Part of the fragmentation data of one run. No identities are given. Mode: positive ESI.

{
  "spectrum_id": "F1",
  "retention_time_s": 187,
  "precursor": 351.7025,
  "ions": [[89.0589,100],[90.0643,14],[91.0624,20],[133.0845,33],[144.0766,64],[166.0909,62],[177.1097,23],[188.1044,44],[210.1153,19],[351.6992,15]]
}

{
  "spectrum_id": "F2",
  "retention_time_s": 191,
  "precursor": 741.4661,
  "ions": [[87.0396,15],[89.0581,88],[131.0695,10],[133.0853,56],[159.1056,11],[177.1133,19],[221.1396,11],[723.4403,99],[724.4448,34],[741.4690,100]]
}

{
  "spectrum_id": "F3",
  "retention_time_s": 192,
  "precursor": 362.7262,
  "ions": [[80.0530,20],[89.0585,100],[102.0673,40],[133.0852,86],[134.0885,29],[146.0891,15],[155.0972,19],[177.1121,51],[199.1470,13],[284.1680,14]]
}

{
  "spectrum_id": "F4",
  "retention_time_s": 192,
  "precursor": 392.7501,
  "ions": [[89.0582,100],[102.0650,11],[133.0850,70],[155.0959,12],[166.0914,23],[177.1111,54],[188.1031,13],[199.1290,15],[221.1398,15],[391.1975,33]]
}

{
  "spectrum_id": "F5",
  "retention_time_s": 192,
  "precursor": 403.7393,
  "ions": [[89.0592,100],[133.0859,74],[144.0748,17],[166.0901,23],[177.1110,41],[188.1012,62],[210.1158,29],[384.2341,28],[384.7350,15],[395.2255,44]]
}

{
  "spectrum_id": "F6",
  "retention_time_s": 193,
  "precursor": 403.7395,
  "ions": [[89.0585,100],[133.0841,89],[144.0750,18],[166.0891,72],[177.1115,46],[188.1025,38],[210.1171,25],[221.1373,24],[384.7341,16],[395.2274,65]]
}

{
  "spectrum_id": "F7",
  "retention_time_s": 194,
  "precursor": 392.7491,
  "ions": [[89.0581,100],[102.0650,13],[133.0854,72],[164.1064,12],[177.1123,42],[199.1247,10],[200.1331,9],[221.1357,35],[265.1630,10],[384.2355,11]]
}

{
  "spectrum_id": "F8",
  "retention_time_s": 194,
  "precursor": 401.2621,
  "ions": [[89.0582,55],[103.0378,27],[133.0849,100],[144.0762,31],[177.1097,30],[188.1020,29],[199.1257,26],[221.1381,34],[243.1508,56],[384.2396,31]]
}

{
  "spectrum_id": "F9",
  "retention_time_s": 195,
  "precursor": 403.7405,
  "ions": [[89.0587,66],[133.0857,100],[155.0984,25],[166.0891,43],[177.1151,26],[210.1144,44],[221.1385,30],[254.1445,32],[384.2399,29],[395.2271,42]]
}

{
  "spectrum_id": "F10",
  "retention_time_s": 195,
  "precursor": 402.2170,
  "ions": [[89.0585,58],[133.0842,100],[166.0928,19],[177.1115,46],[188.1043,36],[221.1396,33],[232.1310,52],[243.1526,22],[251.0923,22],[384.2395,20]]
}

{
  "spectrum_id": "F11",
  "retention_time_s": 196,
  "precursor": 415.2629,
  "ions": [[89.0583,100],[133.0852,94],[144.0766,19],[155.0983,26],[177.1122,64],[188.1006,25],[221.1328,25],[243.1489,21],[406.2463,16],[413.2076,29]]
}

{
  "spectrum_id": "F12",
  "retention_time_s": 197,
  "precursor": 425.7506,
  "ions": [[89.0586,100],[133.0849,62],[166.0892,29],[177.1117,43],[188.1038,36],[210.1143,16],[221.1397,24],[232.1297,20],[406.2478,24],[417.2465,42]]
}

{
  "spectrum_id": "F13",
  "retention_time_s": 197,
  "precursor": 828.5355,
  "ions": [[89.0587,96],[131.0081,19],[131.0734,19],[133.0841,100],[177.1110,70],[309.1949,23],[642.9084,19],[792.0253,19],[811.5012,64],[813.5048,30]]
}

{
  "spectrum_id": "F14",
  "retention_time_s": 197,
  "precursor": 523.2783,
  "ions": [[99.0774,52],[117.9918,59],[131.0703,61],[135.0816,100],[395.0000,57],[419.0705,80],[444.7105,61],[489.5608,66],[503.2836,54],[507.4436,54]]
}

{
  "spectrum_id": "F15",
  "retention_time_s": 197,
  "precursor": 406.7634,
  "ions": [[89.0589,100],[90.0618,13],[102.0675,22],[131.0721,15],[133.0837,86],[155.0988,34],[168.1078,13],[177.1125,42],[221.1255,15],[243.1596,12]]
}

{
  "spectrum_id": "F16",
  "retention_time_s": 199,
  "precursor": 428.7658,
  "ions": [[87.0427,21],[89.0585,100],[102.0673,14],[124.0801,20],[133.0858,83],[155.0975,24],[177.1120,54],[221.1378,17],[243.1536,10],[265.1698,20]]
}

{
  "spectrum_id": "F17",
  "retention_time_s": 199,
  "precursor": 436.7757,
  "ions": [[89.0584,93],[124.0810,25],[133.0842,100],[144.0739,14],[155.0965,31],[177.1114,92],[199.1249,26],[221.1367,29],[243.1515,19],[435.2200,18]]
}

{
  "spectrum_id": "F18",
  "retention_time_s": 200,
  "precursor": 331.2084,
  "ions": [[84.9607,2],[133.0643,2],[180.0922,2],[196.1799,2],[207.0519,2],[215.1216,2],[278.1280,2],[284.0008,2],[329.1877,11],[331.2084,100]]
}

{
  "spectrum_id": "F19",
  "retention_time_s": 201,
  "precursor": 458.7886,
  "ions": [[89.0584,100],[133.0849,93],[146.0923,16],[175.0993,13],[177.1108,63],[199.1247,34],[221.1403,54],[265.1675,23],[457.2393,55],[458.7852,12]]
}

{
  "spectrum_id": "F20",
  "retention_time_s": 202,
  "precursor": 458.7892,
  "ions": [[80.0526,20],[87.0437,15],[89.0581,100],[133.0844,74],[144.0778,20],[177.1095,52],[199.1243,24],[221.1378,17],[450.2779,17],[457.2430,16]]
}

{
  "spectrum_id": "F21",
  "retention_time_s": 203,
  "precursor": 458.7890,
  "ions": [[89.0593,84],[133.0853,100],[144.0753,15],[155.1010,32],[166.0904,26],[177.1122,69],[199.1240,27],[221.1389,19],[243.1498,14],[457.2320,22]]
}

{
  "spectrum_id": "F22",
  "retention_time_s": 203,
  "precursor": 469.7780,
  "ions": [[89.0584,100],[133.0861,88],[166.0888,27],[177.1111,64],[210.1140,27],[254.1445,40],[450.2791,41],[459.2944,19],[461.2699,58],[461.7708,19]]
}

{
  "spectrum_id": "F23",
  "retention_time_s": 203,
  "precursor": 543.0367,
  "ions": [[266.0078,37],[268.0087,24],[293.9855,45],[294.9949,34],[295.9898,23],[310.9883,29],[312.0007,64],[355.9724,100],[356.9742,29],[357.9692,58]]
}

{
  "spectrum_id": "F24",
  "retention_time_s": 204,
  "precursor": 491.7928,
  "ions": [[89.0592,99],[133.0839,100],[166.0902,44],[177.1106,62],[188.1030,43],[210.1156,66],[221.1399,36],[254.1439,37],[483.2783,100],[484.2863,32]]
}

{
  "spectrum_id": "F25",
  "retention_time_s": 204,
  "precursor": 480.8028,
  "ions": [[89.0584,93],[90.0627,15],[133.0862,74],[155.0986,26],[177.1126,100],[199.1267,23],[221.1404,32],[243.1534,32],[265.1632,18],[479.2452,59]]
}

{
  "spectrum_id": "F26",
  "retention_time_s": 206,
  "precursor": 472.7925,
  "ions": [[89.0581,52],[99.9859,19],[102.0660,23],[124.0848,24],[133.0854,100],[155.0985,18],[177.1114,67],[219.1200,18],[221.1404,41],[317.7112,16]]
}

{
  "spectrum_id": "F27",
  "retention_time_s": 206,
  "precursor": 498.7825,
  "ions": [[89.0579,100],[103.0364,57],[133.0825,69],[177.1091,33],[188.1109,42],[195.0886,31],[232.1305,28],[261.1242,32],[490.2763,44],[497.2101,30]]
}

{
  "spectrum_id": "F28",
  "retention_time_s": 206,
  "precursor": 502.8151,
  "ions": [[89.0579,74],[102.0663,13],[133.0856,100],[166.0868,22],[177.1135,46],[188.1078,24],[199.1281,13],[221.1389,20],[494.3080,14],[501.2628,34]]
}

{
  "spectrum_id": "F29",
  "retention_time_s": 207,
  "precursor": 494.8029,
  "ions": [[80.0535,19],[87.0430,21],[89.0574,79],[102.0660,14],[124.0781,19],[133.0841,100],[177.1119,80],[199.1263,39],[221.1400,16],[243.1508,23]]
}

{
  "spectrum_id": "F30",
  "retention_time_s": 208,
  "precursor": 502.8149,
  "ions": [[89.0582,100],[103.0379,64],[133.0847,91],[166.0909,29],[177.1094,38],[199.1259,34],[221.1372,27],[243.1579,23],[265.1702,24],[501.2615,26]]
}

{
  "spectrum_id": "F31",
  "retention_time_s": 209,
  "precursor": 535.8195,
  "ions": [[89.0583,100],[133.0865,66],[177.1138,49],[210.1173,36],[516.3058,28],[524.8293,31],[525.3349,28],[527.3084,47],[527.8041,39],[535.8185,51]]
}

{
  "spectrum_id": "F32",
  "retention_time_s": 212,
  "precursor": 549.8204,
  "ions": [[87.0448,46],[89.0584,89],[133.0836,100],[134.0884,26],[177.1107,99],[188.1023,58],[232.1261,26],[243.1537,32],[254.1426,51],[276.1565,24]]
}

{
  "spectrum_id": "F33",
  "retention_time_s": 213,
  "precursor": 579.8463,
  "ions": [[89.0582,100],[133.0871,67],[144.0747,37],[177.1108,66],[221.1386,33],[254.1435,21],[569.3586,34],[571.3317,60],[571.8337,79],[577.8715,27]]
}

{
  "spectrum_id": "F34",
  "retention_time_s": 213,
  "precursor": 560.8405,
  "ions": [[87.0425,21],[89.0578,89],[133.0831,90],[155.0976,37],[177.1126,100],[199.1244,39],[243.1571,18],[265.1646,28],[353.2146,21],[549.8145,17]]
}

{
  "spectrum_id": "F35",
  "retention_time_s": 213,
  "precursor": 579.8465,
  "ions": [[89.0598,45],[133.0856,66],[166.0900,21],[177.1104,33],[254.1412,20],[568.8541,29],[569.3511,18],[571.3317,32],[571.8314,34],[579.8474,100]]
}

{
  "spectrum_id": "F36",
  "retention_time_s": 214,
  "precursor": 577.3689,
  "ions": [[89.0578,27],[133.0856,100],[177.1098,37],[188.1034,21],[568.8539,81],[569.3633,26],[571.3348,60],[571.8280,21],[575.3149,30],[577.3731,23]]
}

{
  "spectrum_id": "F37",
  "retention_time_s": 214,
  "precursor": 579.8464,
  "ions": [[89.0580,100],[133.0841,98],[177.1097,40],[188.1037,29],[221.1368,23],[568.8599,48],[571.3303,56],[571.8398,26],[577.8639,22],[579.8451,96]]
}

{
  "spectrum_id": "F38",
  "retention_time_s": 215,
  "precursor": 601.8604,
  "ions": [[89.0578,82],[133.0835,58],[177.1114,47],[221.1438,48],[591.3717,46],[593.3340,32],[593.8448,39],[599.3841,48],[599.8852,57],[601.8610,100]]
}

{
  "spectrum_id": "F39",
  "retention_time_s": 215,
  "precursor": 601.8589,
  "ions": [[89.0587,35],[133.0850,65],[177.1110,28],[590.8667,33],[591.3689,30],[593.3410,35],[593.8487,32],[599.3877,19],[599.8854,24],[601.8588,100]]
}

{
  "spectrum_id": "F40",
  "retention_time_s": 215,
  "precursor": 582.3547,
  "ions": [[89.0581,100],[133.0843,93],[155.0995,15],[177.1124,85],[221.1367,63],[243.1499,22],[283.1742,19],[571.3312,17],[579.3195,32],[580.3531,27]]
}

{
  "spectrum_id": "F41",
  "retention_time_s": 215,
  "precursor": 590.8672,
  "ions": [[89.0594,55],[133.0851,100],[144.0769,33],[177.1111,70],[221.1382,43],[254.1415,15],[265.1642,24],[276.1555,16],[353.2151,16],[589.3065,45]]
}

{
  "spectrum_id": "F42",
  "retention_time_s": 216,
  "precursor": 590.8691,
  "ions": [[89.0582,100],[90.0617,26],[133.0858,65],[166.0899,37],[177.1114,66],[188.1029,26],[221.1362,44],[243.1543,23],[589.3179,47],[590.8776,31]]
}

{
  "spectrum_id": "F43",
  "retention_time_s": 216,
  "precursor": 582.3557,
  "ions": [[80.0550,18],[89.0598,51],[133.0854,100],[146.0922,20],[155.0961,28],[177.1118,87],[199.1279,22],[221.1414,32],[243.1580,21],[580.3572,29]]
}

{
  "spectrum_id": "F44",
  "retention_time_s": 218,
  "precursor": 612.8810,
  "ions": [[89.0583,72],[133.0837,62],[144.0788,27],[177.1096,35],[221.1393,33],[254.1454,25],[344.1662,25],[468.2489,65],[593.3268,29],[611.3422,100]]
}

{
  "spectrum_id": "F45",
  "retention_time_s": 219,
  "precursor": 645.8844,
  "ions": [[89.0585,66],[133.0859,100],[177.1110,23],[221.1421,18],[254.1403,29],[635.4013,22],[637.3792,30],[643.4212,30],[643.9147,42],[645.8848,91]]
}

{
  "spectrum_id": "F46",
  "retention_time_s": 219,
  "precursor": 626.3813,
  "ions": [[89.0583,61],[133.0850,62],[177.1112,35],[188.1011,12],[221.1376,15],[243.1524,14],[623.0294,100],[623.3438,16],[624.0339,36],[624.3666,19]]
}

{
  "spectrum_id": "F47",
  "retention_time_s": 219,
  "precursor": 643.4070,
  "ions": [[89.0588,100],[133.0842,76],[144.0782,38],[177.1099,85],[265.1658,32],[634.8936,42],[635.3922,45],[635.8914,39],[637.3848,58],[643.4157,60]]
}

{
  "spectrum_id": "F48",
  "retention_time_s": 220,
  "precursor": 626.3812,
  "ions": [[89.0588,38],[133.0845,27],[177.1124,17],[221.1375,10],[265.1647,11],[301.1609,10],[623.0330,100],[623.3608,14],[624.0340,27],[626.3731,13]]
}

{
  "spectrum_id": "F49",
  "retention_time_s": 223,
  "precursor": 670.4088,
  "ions": [[89.0584,46],[133.0861,100],[177.1129,19],[221.1418,16],[243.1541,24],[265.1726,19],[663.8913,17],[667.3868,25],[667.9098,16],[668.4000,49]]
}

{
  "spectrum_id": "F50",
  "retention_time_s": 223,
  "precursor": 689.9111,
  "ions": [[89.0588,47],[133.0871,100],[166.0887,25],[177.1101,52],[362.2296,18],[678.9415,21],[681.9098,23],[687.4358,55],[687.9369,36],[689.9156,89]]
}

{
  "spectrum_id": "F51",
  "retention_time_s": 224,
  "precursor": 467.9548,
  "ions": [[89.0582,100],[133.0841,75],[144.0788,33],[166.0896,35],[177.1145,33],[188.1055,16],[199.1230,22],[215.1287,46],[431.2765,16],[453.2661,15]]
}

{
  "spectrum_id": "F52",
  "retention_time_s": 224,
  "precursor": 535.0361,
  "ions": [[183.9518,15],[188.0727,16],[278.9862,12],[293.9591,11],[301.9790,10],[302.9880,98],[303.9902,11],[311.9695,13],[348.9767,40],[535.0338,100]]
}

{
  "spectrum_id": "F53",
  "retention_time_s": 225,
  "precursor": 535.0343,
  "ions": [[183.9498,9],[188.0732,14],[201.9618,9],[302.9874,32],[303.9871,4],[319.9889,7],[347.9720,4],[348.9733,21],[533.0344,9],[535.0345,100]]
}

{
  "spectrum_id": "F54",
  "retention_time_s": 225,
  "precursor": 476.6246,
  "ions": [[80.0541,14],[89.0588,86],[124.0823,31],[133.0847,100],[166.0884,15],[177.1122,56],[188.1022,21],[199.1260,16],[221.1358,16],[461.2637,14]]
}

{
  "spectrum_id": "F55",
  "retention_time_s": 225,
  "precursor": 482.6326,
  "ions": [[89.0583,68],[133.0837,100],[144.0745,14],[166.0919,38],[177.1125,47],[185.1126,13],[199.1255,15],[210.1123,15],[215.1245,18],[221.1354,12]]
}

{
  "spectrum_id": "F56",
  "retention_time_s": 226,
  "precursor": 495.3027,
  "ions": [[89.0606,100],[133.0843,56],[144.0735,15],[155.1009,23],[166.0952,23],[177.1151,30],[188.1001,26],[210.1184,16],[222.1419,15],[489.2778,19]]
}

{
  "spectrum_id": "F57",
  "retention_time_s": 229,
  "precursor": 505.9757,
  "ions": [[80.0556,20],[87.0408,16],[89.0585,84],[102.0726,18],[124.0786,37],[133.0846,100],[146.0939,15],[155.0978,38],[177.1105,60],[199.1262,40]]
}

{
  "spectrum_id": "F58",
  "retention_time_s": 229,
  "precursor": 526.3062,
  "ions": [[89.0584,90],[102.0689,36],[133.0838,100],[144.0768,35],[166.0922,48],[177.1121,76],[199.1243,38],[215.1253,25],[221.1361,25],[232.1334,25]]
}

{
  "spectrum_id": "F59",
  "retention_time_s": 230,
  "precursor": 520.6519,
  "ions": [[80.0544,19],[87.0425,29],[89.0591,100],[102.0669,25],[124.0829,24],[133.0840,43],[144.0746,24],[155.1008,31],[177.1121,59],[199.1257,39]]
}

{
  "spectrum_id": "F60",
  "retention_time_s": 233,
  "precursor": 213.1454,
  "ions": [[125.9843,10],[129.1001,6],[162.0092,6],[168.9811,11],[174.9457,7],[186.0518,4],[195.1114,10],[200.0855,12],[207.0103,8],[213.1452,100]]
}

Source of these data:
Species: Homo sapiens
Mass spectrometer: maXis
Study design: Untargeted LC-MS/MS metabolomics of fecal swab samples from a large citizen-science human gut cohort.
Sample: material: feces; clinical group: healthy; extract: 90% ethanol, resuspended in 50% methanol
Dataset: AmericanGut3K dataset
Keywords: Fecal
MassIVE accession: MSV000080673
